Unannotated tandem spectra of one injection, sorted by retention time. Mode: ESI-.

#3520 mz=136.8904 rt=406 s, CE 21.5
136.8905:999 93.0445:30 93.0330:77 70.0812:194

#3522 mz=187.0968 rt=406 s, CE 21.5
187.0967:999 159.8932:103 158.8917:65 142.9283:60 125.0958:476 115.9188:115 113.9247:184 99.9241:55 98.9379:95 97.9296:94

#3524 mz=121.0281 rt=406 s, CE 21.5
121.0281:999 101.6991:38 94.0280:53 70.7661:95 70.7619:130 66.7638:37 62.2189:34

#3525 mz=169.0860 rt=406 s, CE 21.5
169.0860:311 125.0958:999 84.8752:72 71.0728:242 71.0689:250

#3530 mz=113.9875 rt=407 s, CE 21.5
113.9874:199 108.9232:44 102.8936:42 97.9298:478 80.0616:40 71.0745:96 71.0710:128 71.0650:56 69.9976:942 68.9942:999

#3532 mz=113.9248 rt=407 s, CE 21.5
113.9248:999 97.9297:110 71.0929:38 69.9975:203 68.9942:255

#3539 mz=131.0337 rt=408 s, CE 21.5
131.0337:69 113.9248:999 99.9243:672 87.0435:169 85.0641:72 71.0734:94 71.0699:160 71.0646:64 71.0368:43 69.9091:44

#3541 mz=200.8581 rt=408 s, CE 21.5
200.8584:999 99.9242:77

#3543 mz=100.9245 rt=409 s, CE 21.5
100.9245:999 71.0731:21 71.0693:24

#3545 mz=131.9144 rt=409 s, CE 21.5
115.9193:999 100.9321:55 99.9243:125

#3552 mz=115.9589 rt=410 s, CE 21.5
115.9614:61 99.9243:999 70.3865:181

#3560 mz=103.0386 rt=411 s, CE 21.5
103.0385:179 100.9244:999 99.9242:219 71.0859:105 71.0738:269 71.0703:406 71.0643:104 57.0329:441

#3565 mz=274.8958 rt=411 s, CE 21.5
242.9053:467 217.7703:153 199.8512:999 99.0961:154 71.0739:316 71.0701:567 71.0638:146

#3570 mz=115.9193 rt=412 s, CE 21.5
115.9193:999 99.9243:111 70.7457:21

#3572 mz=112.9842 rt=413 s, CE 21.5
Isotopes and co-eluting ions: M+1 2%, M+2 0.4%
112.9842:111 68.9942:999

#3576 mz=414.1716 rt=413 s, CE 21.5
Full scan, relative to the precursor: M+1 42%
382.3003:89 369.1728:999 304.9306:100 154.1043:101 144.9223:466 115.9191:337 100.9319:127 99.9243:573 62.9358:90

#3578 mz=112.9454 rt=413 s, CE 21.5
68.9942:999

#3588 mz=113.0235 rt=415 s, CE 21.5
68.9942:999

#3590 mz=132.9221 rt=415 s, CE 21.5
132.9221:200 116.9193:47 115.9193:999 100.9323:70

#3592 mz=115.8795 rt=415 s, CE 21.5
115.8801:84 99.9243:999

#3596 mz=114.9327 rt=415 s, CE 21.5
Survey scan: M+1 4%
114.9327:999 99.9243:961 97.9299:92 68.9942:134

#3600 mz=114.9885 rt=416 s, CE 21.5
99.9243:999 97.9304:79 71.0674:49 68.9942:94

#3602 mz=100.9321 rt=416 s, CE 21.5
100.9321:999 83.9296:6

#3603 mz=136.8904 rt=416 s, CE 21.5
136.8905:999 97.2673:36 93.0330:94 69.5828:22 69.3606:226 69.3563:174 57.2870:23

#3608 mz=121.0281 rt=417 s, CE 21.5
121.0281:999 109.2661:42 97.2672:40 70.5221:225 70.5180:77 50.9854:37

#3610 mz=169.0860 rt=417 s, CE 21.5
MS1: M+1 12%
169.0865:356 166.8450:62 125.0957:999 112.9704:55 112.8562:64 70.8932:363

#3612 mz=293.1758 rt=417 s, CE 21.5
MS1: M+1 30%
293.1776:579 236.1046:999 221.1541:641 220.1468:155 200.8588:242 169.1138:97 70.0841:217 70.0798:628

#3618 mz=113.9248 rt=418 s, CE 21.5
113.9248:999 97.9298:126 71.0948:44 69.9976:259 68.9942:303

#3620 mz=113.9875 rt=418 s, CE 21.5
113.9876:209 97.9298:381 70.0485:266 69.9976:949 68.9942:999

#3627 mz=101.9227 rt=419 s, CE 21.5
101.9226:406 99.9243:999

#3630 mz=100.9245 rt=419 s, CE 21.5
100.9245:999 83.9292:16

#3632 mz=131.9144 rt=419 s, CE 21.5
115.9193:999 100.9322:65 99.9243:118

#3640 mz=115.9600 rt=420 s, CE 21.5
99.9243:999 71.0717:61 71.0675:87

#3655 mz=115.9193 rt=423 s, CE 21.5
115.9193:999 99.9243:106

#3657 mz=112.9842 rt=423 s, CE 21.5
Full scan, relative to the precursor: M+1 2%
112.9841:99 68.9942:999

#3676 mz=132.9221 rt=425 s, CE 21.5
132.9221:200 115.9193:999 100.9321:64

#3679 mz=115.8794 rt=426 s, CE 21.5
115.8762:51 99.9243:999 71.0721:67 71.0682:55

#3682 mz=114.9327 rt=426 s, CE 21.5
114.9327:999 99.9243:754 97.9299:83 68.9940:104

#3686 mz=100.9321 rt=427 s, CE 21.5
100.9321:999 83.9292:6

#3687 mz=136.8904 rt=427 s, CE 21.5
136.8904:999 99.8967:26 93.0444:31 93.0329:87

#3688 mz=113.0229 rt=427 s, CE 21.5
68.9942:999

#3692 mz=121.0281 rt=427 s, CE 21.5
121.0282:999 104.1413:34 67.8969:30 64.0469:28 62.0803:28

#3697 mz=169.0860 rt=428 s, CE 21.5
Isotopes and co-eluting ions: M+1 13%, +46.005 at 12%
169.0858:406 145.3798:71 139.7892:73 125.0958:999 109.8973:72 99.5883:74 82.6657:73 70.5223:350 70.5182:168 57.7161:71

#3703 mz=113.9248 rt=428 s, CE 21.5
113.9248:999 97.9298:102 71.0956:33 71.0914:20 69.9975:210 68.9942:225 62.0368:10 59.0485:10

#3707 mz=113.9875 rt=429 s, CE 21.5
113.9878:171 97.9298:419 71.0714:145 71.0678:84 71.0652:54 69.9976:852 68.9942:999

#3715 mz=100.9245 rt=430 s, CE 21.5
100.9321:999 100.9245:404 100.8986:6 99.9243:356

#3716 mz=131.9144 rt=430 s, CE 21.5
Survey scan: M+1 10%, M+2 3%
115.9193:999 100.9319:47 99.9242:155

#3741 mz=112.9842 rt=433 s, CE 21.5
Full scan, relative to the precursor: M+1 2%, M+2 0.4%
112.9842:100 68.9942:999

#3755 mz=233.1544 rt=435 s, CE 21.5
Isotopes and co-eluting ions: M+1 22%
233.1542:999 181.8083:23 100.9633:21 98.8655:19

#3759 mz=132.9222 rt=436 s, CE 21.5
132.9221:202 116.9196:47 115.9193:999 100.9320:71

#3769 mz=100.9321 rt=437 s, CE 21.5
100.9321:999 83.9292:7

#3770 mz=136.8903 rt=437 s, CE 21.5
136.8904:999 93.0443:52 93.0329:87

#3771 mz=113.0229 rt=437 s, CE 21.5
68.9942:999

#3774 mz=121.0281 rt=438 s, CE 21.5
121.0282:999 100.9248:39 94.0276:51 73.0390:42

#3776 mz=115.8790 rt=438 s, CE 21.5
115.8807:67 99.9243:999 70.3091:170

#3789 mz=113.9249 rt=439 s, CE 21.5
113.9249:999 97.9298:96 71.0960:17 71.0917:39 69.9976:176 69.0785:9 68.9942:193

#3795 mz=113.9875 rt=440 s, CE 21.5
113.9876:222 103.1389:60 103.1318:51 97.9298:546 71.0400:274 69.9976:999 68.9942:961

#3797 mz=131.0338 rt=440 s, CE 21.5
113.9248:999 99.9243:637 98.9371:80 87.0435:200 71.0751:70 71.0717:147 71.0676:125

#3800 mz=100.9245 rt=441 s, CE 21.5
100.9245:999 83.9288:16

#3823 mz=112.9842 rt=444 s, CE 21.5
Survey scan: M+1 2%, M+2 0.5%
112.9842:110 68.9942:999

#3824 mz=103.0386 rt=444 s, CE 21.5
103.0387:325 100.9245:999 87.0552:101 82.9948:105 68.1003:108 57.0330:659 51.9512:109

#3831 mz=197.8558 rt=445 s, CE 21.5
197.8557:999 180.1069:64 158.0860:52 155.0702:51 91.9251:59 83.0753:57 71.0716:140 71.0673:210

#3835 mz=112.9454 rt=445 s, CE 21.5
68.9942:999

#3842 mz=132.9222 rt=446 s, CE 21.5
132.9222:211 116.9196:44 115.9193:999 100.9321:91 70.0696:45

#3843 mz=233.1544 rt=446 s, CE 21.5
233.1543:999 190.5947:23 160.5733:25 129.7154:26 124.1209:21 111.8252:21 108.9376:21 70.6933:141 62.4536:23 52.3771:20

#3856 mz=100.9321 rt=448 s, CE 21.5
100.9659:8 100.9321:999 100.9245:359 100.9021:9 100.8948:6 99.9243:320

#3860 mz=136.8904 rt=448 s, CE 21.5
136.8904:999 93.0444:47 93.0329:75 71.0715:77 71.0676:51 63.0652:24 50.9939:21

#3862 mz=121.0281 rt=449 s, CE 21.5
121.0281:999 97.1741:32 96.8425:36 70.2595:293 67.2591:33 65.7721:33 50.5241:35

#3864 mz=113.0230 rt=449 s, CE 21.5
68.9942:999

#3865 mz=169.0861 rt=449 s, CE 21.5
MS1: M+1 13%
169.0862:365 125.0957:999 71.0728:132 71.0694:243 71.0635:100

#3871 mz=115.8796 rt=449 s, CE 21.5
115.8782:71 99.9243:999 69.7857:287

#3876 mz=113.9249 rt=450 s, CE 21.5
113.9249:999 97.9300:90 69.9976:193 68.9942:235 66.0833:9

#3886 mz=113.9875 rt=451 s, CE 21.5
113.9876:168 97.9297:496 71.0401:219 69.9976:823 68.9942:999

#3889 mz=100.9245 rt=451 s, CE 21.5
100.9650:8 100.9321:999 100.9246:393 100.9027:9 100.8956:6 99.9243:380

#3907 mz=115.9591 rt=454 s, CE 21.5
115.9613:51 99.9243:999 70.0501:76

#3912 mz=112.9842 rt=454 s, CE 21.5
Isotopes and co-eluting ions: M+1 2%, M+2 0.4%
112.9842:93 68.9942:999

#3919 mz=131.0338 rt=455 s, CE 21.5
131.0338:91 113.9247:999 99.9243:522 98.9373:67 87.0434:123 85.0642:44 76.8858:45

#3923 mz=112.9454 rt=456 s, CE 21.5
68.9942:999

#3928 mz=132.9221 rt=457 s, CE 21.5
132.9221:222 115.9193:999 100.9322:81

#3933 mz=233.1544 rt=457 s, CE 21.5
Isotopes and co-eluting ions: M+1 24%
233.1542:999 111.3425:19 93.1223:21 87.9213:21 70.6919:132

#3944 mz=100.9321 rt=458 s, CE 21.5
100.9643:5 100.9321:999 100.9245:376 100.9027:7 100.8972:6 99.9243:352

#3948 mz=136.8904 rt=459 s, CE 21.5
136.8904:999 93.0442:48 93.0329:89 59.9494:23

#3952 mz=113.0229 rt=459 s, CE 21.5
68.9942:999

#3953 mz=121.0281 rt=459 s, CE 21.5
121.0281:999 70.0816:250 70.0773:106

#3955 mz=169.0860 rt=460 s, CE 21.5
169.0861:362 125.0957:999 93.0802:62 77.8841:63 71.0711:181 71.0674:110 71.0487:105 61.0027:58

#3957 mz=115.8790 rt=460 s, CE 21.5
115.8779:79 99.9242:999 70.8931:117

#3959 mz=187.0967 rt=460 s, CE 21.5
187.0970:999 159.8922:179 158.8918:106 143.8978:85 142.8970:86 125.0959:409 113.9249:260 99.9245:83 98.9377:69 64.0834:46

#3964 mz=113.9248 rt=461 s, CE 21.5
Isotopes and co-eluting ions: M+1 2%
113.9248:999 97.9296:97 69.9975:225 68.9942:244 54.9346:10

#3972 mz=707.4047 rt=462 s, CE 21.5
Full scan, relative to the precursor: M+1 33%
707.4044:999 432.8199:32 330.2740:30 91.9521:36

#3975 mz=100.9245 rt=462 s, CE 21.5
100.9640:5 100.9321:999 100.9245:462 100.9026:6 100.8973:8 99.9243:414

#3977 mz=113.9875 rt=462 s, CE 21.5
113.9873:198 97.9298:475 69.9976:999 68.9942:933

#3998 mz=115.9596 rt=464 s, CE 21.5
115.9582:57 99.9243:999

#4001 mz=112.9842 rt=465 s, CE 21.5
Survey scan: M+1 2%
112.9841:103 68.9942:999

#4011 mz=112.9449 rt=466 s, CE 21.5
68.9942:999

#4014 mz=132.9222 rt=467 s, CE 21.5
132.9222:193 116.9196:45 115.9193:999 100.9321:79

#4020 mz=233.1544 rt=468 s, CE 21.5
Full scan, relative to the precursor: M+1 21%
233.1542:999 190.1017:23 71.0744:24 71.0712:67 71.0669:43

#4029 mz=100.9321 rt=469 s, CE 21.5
100.9321:999 83.0680:5

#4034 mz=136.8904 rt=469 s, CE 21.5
136.8905:999 93.0442:58 93.0329:65

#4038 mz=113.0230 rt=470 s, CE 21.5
68.9942:999

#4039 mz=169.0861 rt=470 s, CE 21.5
169.0861:332 163.4379:64 125.0957:999 71.0486:98 70.6579:155 70.6537:226

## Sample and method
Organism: Solanum lycopersicum
Mass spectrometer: Thermo Q Exactive Plus Orbitrap
Study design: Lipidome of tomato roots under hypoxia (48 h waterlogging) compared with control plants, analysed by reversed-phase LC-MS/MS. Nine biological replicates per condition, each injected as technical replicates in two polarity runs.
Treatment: control (no waterlogging)
Extract: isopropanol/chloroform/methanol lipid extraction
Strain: Moneymaker
Method: C30 reversed phase, negative mode
Material: roots
Study: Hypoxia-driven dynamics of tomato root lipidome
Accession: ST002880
